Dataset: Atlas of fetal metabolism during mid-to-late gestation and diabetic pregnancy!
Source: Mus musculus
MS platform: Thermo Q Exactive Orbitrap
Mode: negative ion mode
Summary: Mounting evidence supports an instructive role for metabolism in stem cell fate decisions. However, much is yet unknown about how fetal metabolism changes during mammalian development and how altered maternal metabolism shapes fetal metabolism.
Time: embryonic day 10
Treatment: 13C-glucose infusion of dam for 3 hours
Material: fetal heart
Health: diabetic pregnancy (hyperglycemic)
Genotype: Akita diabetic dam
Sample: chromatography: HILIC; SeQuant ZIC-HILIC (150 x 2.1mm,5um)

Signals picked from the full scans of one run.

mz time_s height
256.9070 982 1.4e4
290.0155 982 1.2e4
182.9552 986 8.9e4
156.9469 986 4.5e4
184.9512 986 2.7e4
240.8886 986 2.1e4
251.9459 986 1.5e4
216.9141 986 1.3e4
178.9291 986 1.2e4
167.0559 989 7.6e4
154.9580 989 4.3e4
314.8844 992 3.4e4
252.9426 992 1.7e4
90.9697 996 1.5e5
158.9743 996 1.4e4
250.9464 1003 1.3e5
168.0484 1003 6.1e4
328.9234 1003 6.0e4
116.9578 1003 4.3e4
307.9938 1003 2.9e4
274.9176 1003 2.5e4
288.0690 1003 2.0e4
152.9818 1003 1.8e4
305.9929 1003 1.7e4
172.9687 1006 1.7e5
206.0453 1006 1.2e5
207.9872 1006 4.1e4
148.9602 1006 1.7e4
183.0301 1009 4.0e4
182.8982 1009 4.0e4
196.9397 1009 2.4e4
215.0458 1009 2.3e4
194.9628 1009 1.8e4
182.9349 1013 8.2e4
134.9594 1013 3.2e4
154.9705 1013 3.0e4
352.8938 1013 2.8e4
184.9314 1013 2.6e4
332.8944 1013 1.4e4
172.9156 1013 1.3e4
72.9681 1013 1.3e4
192.9742 1013 1.3e4
182.9865 1016 6.7e4
276.9001 1016 1.7e4
296.8808 1016 1.4e4
94.9914 1020 4.4e5
156.9414 1020 1.5e5
182.9558 1020 1.0e5
354.8766 1020 2.5e4
182.9984 1020 2.1e4
254.9299 1020 1.7e4
232.9482 1020 1.4e4
138.9398 1023 3.6e4
114.9499 1023 2.4e4
280.9037 1023 1.4e4
254.9178 1027 1.1e5
250.0354 1027 9.5e4
194.9507 1030 1.1e5
140.9639 1030 7.4e4
238.8902 1030 1.7e4
376.8583 1033 1.9e4
299.8621 1033 1.5e4
342.8709 1033 1.4e4
294.9101 1037 3.1e4
156.9066 1037 1.9e4
280.8719 1037 1.9e4
260.9223 1037 1.6e4
336.8658 1037 1.5e4
306.8959 1040 2.6e4
296.8993 1040 1.9e4
282.9048 1040 1.6e4
106.0394 1040 1.4e4
109.0390 1040 1.3e4
158.9423 1044 1.4e5
222.9135 1044 1.1e5
204.9117 1044 8.0e4
180.9565 1044 7.5e4
234.9434 1044 5.1e4
272.0175 1044 3.8e4
347.9860 1044 1.8e4
316.0432 1044 1.7e4
236.9324 1044 1.6e4
316.8916 1044 1.5e4
234.9558 1044 1.5e4
413.9572 1044 1.5e4
280.8809 1044 1.4e4
224.9143 1047 1.5e5
246.9285 1047 7.5e4
290.0279 1047 5.9e4
244.9045 1047 5.8e4
262.9066 1047 4.5e4
312.9010 1047 3.8e4
300.9151 1047 3.3e4
346.8431 1047 1.7e4
426.8530 1047 1.6e4
302.9040 1047 1.6e4
300.8834 1047 1.5e4
118.0074 1047 1.4e4
169.0855 1047 1.3e4
264.9071 1050 1.2e5
